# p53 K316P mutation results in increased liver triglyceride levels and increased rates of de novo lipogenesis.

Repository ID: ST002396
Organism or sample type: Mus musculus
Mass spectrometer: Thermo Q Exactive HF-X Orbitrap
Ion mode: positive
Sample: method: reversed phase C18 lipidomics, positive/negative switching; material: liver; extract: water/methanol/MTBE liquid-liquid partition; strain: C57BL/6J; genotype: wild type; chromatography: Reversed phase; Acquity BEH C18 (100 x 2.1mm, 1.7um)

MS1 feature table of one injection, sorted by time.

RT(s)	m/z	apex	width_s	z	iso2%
739	804.7045	3.3e7	7	1	-
739	671.5599	1.7e7	11	-	-
739	631.5657	1.2e7	9	1	-
739	847.7283	1.1e7	5	1	-
739	666.6037	6.6e6	12	-	-
739	337.2739	5.4e6	9	1	-
739	369.3371	5.3e6	5	-	-
739	1465.9755	4.7e6	7	1	-
739	909.7128	2.7e6	5	-	-
739	941.7214	2.5e6	8	1	-
739	774.6359	1.7e6	5	-	-
739	790.5352	1.7e6	24	-	-
739	888.7677	1.5e6	8	-	-
739	589.4828	9.8e5	13	-	-
739	339.3454	8.8e5	11	-	-
739	358.3683	8.5e5	9	-	-
740	1318.2341	2.2e7	4	1	-
740	686.5869	1.2e7	4	1	-
740	905.6660	4.4e6	15	-	-
740	893.6831	3.6e6	5	-	-
740	768.6735	2.5e6	15	-	-
740	673.6192	2.2e6	12	-	-
740	867.7054	2.1e6	5	-	-
742	1485.3068	1.9e7	5	1	54
742	1685.3957	1.5e7	5	1	-
742	633.6267	9.2e6	5	-	-
742	600.6091	7.2e6	17	1	-
742	821.7110	5.2e6	11	1	-
742	1296.2488	3.7e6	8	1	-
742	1597.2565	3.6e6	5	1	-
742	735.7368	3.0e6	11	-	-
743	1652.8799	1.9e7	5	1	-
743	1641.8875	1.1e7	5	2	-
743	1657.8584	1.1e7	5	-	-
743	1245.0350	8.1e6	7	2	-
743	799.6995	7.4e6	5	-	-
743	810.6831	7.3e6	7	1	-
743	1573.2611	5.8e6	7	1	74
743	1659.3621	5.7e6	8	-	-
743	1616.3816	5.3e6	8	1	-
